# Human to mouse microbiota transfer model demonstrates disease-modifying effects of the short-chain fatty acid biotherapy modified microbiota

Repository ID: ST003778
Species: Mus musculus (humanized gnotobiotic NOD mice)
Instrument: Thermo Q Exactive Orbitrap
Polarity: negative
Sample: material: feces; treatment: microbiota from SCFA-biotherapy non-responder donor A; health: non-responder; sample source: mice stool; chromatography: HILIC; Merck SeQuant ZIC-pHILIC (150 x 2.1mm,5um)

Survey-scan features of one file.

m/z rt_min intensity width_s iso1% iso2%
210.0408 7.69 3.1e6 8 - -
246.0777 7.69 2.8e6 10 - -
213.0405 7.69 2.7e6 11 - -
172.1105 7.69 2.6e6 6 - -
87.0451 7.70 3.8e7 11 6 -
185.0455 7.70 2.1e7 9 9 -
487.2367 7.70 1.9e7 12 33 -
215.0564 7.70 1.2e7 10 9 -
172.0615 7.70 8.6e6 8 - -
273.0617 7.70 8.5e6 8 - -
199.0613 7.70 7.5e6 9 - -
187.0612 7.70 6.4e6 9 - -
198.0408 7.70 6.0e6 8 - -
189.0404 7.70 5.5e6 8 - -
213.0769 7.70 4.1e6 9 - -
114.0559 7.70 3.8e6 13 - -
311.0772 7.70 3.2e6 10 - -
184.0614 7.72 1.0e7 10 - -
179.0019 7.72 3.3e6 8 - -
212.0563 7.72 3.2e6 22 - -
233.0667 7.72 2.7e6 12 - -
196.0615 7.73 3.8e7 12 10 -
203.0561 7.73 1.3e7 23 - -
220.0728 7.73 3.5e6 10 - -
171.0298 7.75 2.7e6 15 - -
253.1308 7.75 2.7e6 9 - -
197.0455 7.76 6.9e6 15 - -
193.0505 7.78 8.2e6 13 12 -
205.0716 7.83 4.1e6 17 - -
431.1191 7.89 1.5e7 16 22 -
165.0556 7.90 1.2e8 11 10 1
121.0658 7.90 6.0e6 12 10 -
173.0454 7.92 5.9e6 35 9 -
119.0501 7.92 3.1e6 12 - -
157.0618 7.96 2.2e7 11 7 -
122.0247 7.96 6.7e6 15 8 -
301.0564 7.96 3.7e6 14 15 -
181.0176 7.98 3.4e6 14 - -
228.0877 7.99 5.3e6 33 12 -
222.0440 8.01 4.5e6 16 9 -
224.0564 8.02 4.1e6 25 - -
217.0716 8.04 4.8e6 19 10 -
323.1246 8.04 2.7e6 16 - -
146.0611 8.05 7.8e6 13 - -
254.0667 8.05 4.2e6 24 - -
190.0509 8.07 1.3e8 13 11 1
184.1091 8.10 4.2e6 13 9 -
111.0199 8.11 2.6e6 12 - -
185.0567 8.13 3.4e7 14 8 -
209.0124 8.13 4.9e6 59 - -
175.0247 8.13 3.0e6 14 - -
206.0127 8.13 3.0e6 12 - -
613.3888 8.13 2.9e6 24 38 -
229.0716 8.14 2.4e7 21 11 -
311.1247 8.16 3.0e6 19 17 -
217.1191 8.17 4.3e6 38 15 -
264.0877 8.19 1.1e7 15 20 -
225.0879 8.26 1.0e7 51 - -
87.0085 8.32 3.9e6 18 - -
161.0455 8.34 1.5e8 16 7 1
204.0666 8.34 8.0e6 13 - -
165.0556 8.38 2.2e7 14 9 -
216.0876 8.38 4.8e6 38 10 -
159.0298 8.46 7.2e6 16 7 9
184.0615 8.48 6.2e6 20 9 -
259.0823 8.49 4.1e6 40 - -
236.0564 8.55 3.4e7 14 13 1
171.0299 8.55 7.6e6 14 8 -
182.0459 8.55 4.8e6 15 - -
231.0509 8.58 2.1e7 16 10 -
347.1134 8.58 1.6e7 16 22 3
192.0675 8.58 2.9e6 17 - -
173.0531 8.60 4.4e6 15 22 -
373.1767 8.60 3.9e6 17 22 -
144.0452 8.61 3.6e6 15 19 -
111.0199 8.63 2.7e6 12 - -
188.0353 8.64 1.2e7 15 19 -
143.0462 8.66 1.8e7 13 4 4
199.0612 8.66 1.6e7 23 - -
164.9862 8.69 1.2e7 13 4 5
234.0441 8.69 1.2e7 14 9 3
179.0385 8.72 4.8e6 20 - -
218.1033 8.72 2.5e6 47 12 -
201.0405 8.79 3.4e6 32 9 -
198.0772 8.82 2.7e6 25 - -
153.0193 8.84 9.0e6 14 7 -
220.1012 8.87 6.4e6 15 12 6
173.0455 8.87 3.2e6 60 - -
163.0611 8.88 1.5e7 20 - -
168.0666 8.88 3.8e6 15 10 -
161.0455 8.90 9.0e7 20 7 1
87.0086 8.90 3.6e6 22 - -
205.0718 8.90 3.4e6 34 - -
183.0662 8.91 3.6e6 16 12 -
225.0075 8.94 3.3e7 24 7 1
255.0987 8.94 2.8e6 15 15 -
221.0666 8.97 5.2e6 26 - -
330.1148 9.08 2.9e6 21 33 -
177.0404 9.11 2.9e6 15 - -
262.0832 9.14 5.6e6 18 10 -
269.0667 9.20 8.9e6 19 - -
165.0669 9.32 9.2e6 24 9 -
233.0667 9.32 2.9e6 50 - -
251.0786 9.34 7.1e6 15 - -
199.0612 9.40 5.1e6 23 - -
243.1238 9.43 3.6e6 15 - -
289.0931 9.43 2.8e6 54 13 -
307.0823 9.44 9.0e6 16 17 -
181.0506 9.46 4.5e6 16 12 -
159.0299 9.52 5.1e6 15 7 -
188.0928 9.52 3.9e6 33 10 -
431.1190 9.52 2.8e6 20 24 -
403.1721 9.52 2.7e6 68 20 -
177.0404 9.61 2.8e6 16 10 -
187.0724 9.63 2.5e7 14 7 -
185.0455 9.63 8.1e6 22 9 -
204.0877 9.63 2.8e6 28 10 -
254.0670 9.70 1.5e7 18 13 -
172.0615 9.70 7.4e6 37 9 -
215.0561 9.73 1.0e7 24 9 -
154.0510 9.75 3.0e6 17 10 -
269.1257 9.76 5.8e6 43 14 -
272.0773 9.76 3.7e6 66 - -
200.0564 9.82 2.6e6 29 10 -
111.0199 9.87 5.6e6 15 5 -
361.1139 9.87 5.6e6 25 18 4
164.0717 9.90 1.9e7 15 10 -
194.9968 9.90 8.7e6 20 5 5
253.1193 10.00 2.6e7 16 13 2
245.1395 10.02 3.5e6 12 13 -
206.9967 10.05 1.1e8 14 7 5
89.0243 10.05 4.7e6 24 - -
251.0773 10.08 3.4e6 25 - -
332.0777 10.13 3.9e6 17 20 -
135.0312 10.19 5.1e6 15 - -
235.0823 10.23 3.4e6 50 - -
226.0830 10.25 2.7e6 15 8 -
249.0616 10.25 2.7e6 20 - -
211.0281 10.29 1.6e7 25 - -
239.0671 10.31 3.5e6 15 12 -
259.0822 10.32 4.4e6 29 11 -
172.0073 10.35 3.5e6 14 - -
225.0073 10.40 5.6e7 31 7 5
270.0982 10.41 5.4e6 26 12 -
297.1092 10.41 3.8e6 23 15 -
91.0399 10.44 3.0e6 15 - -
128.0353 10.49 2.8e7 23 5 1
133.0506 10.49 3.4e6 24 - -
283.0940 10.50 3.0e6 16 17 -
130.0872 10.52 2.0e7 15 6 -
364.1509 10.52 2.8e6 16 - -
323.0981 10.53 1.3e7 18 14 -
202.0720 10.53 6.6e6 30 9 -
137.1044 10.55 4.5e6 15 - -
252.0989 10.56 5.3e6 16 9 -
184.0614 10.56 3.8e6 18 11 -
139.0512 10.62 1.4e7 18 8 -
277.0928 10.65 6.0e6 75 - -
331.1184 10.73 2.9e6 18 - -
206.0658 10.76 4.3e6 14 - -
139.0400 10.76 3.6e6 18 - -
206.0830 10.76 2.5e6 13 - -
413.0985 10.78 7.5e6 12 21 -
206.0781 10.78 3.5e6 10 - -
269.0434 10.78 2.9e6 14 - -
160.0400 10.79 2.6e6 15 - -
206.0456 10.81 5.1e8 15 11 1
162.0559 10.81 2.1e7 15 - -
227.0229 10.82 4.9e7 25 - -
163.0610 10.82 3.0e7 26 - -
228.0275 10.82 1.6e7 16 - -
370.1136 10.82 3.9e6 14 18 -
242.0225 10.82 2.6e6 14 - -
152.0311 10.84 1.4e7 14 16 -
245.0486 10.84 5.6e6 14 10 6
206.0299 10.84 3.2e6 15 - -
267.0733 10.85 2.7e7 15 12 -
305.0700 10.85 2.5e7 15 15 6
135.0311 10.85 5.8e6 15 8 -
282.0289 10.85 2.7e6 14 - -
191.0018 10.87 1.4e7 15 8 6
266.0894 10.87 4.5e6 17 - -
269.0664 10.88 1.6e7 18 - -
217.1080 10.94 5.0e6 15 12 -
305.1252 10.94 3.9e6 17 14 -
231.0509 10.96 3.8e6 22 - -
183.0298 10.96 2.6e6 16 - -
226.0356 10.97 8.9e6 18 4 -
286.0931 11.02 9.2e6 31 14 -
130.0873 11.03 8.3e6 17 7 -
241.1081 11.05 7.3e6 15 13 -
214.0721 11.06 6.2e6 25 8 -
100.9855 11.08 6.3e6 70 - -
159.0774 11.09 4.0e6 16 7 -
203.0561 11.11 7.7e6 19 - -
174.0771 11.11 2.7e6 15 - -
119.0349 11.15 3.6e6 23 - -
229.0717 11.17 1.2e7 23 10 2
177.0404 11.17 6.7e6 18 - -
287.1249 11.18 7.2e6 18 14 -
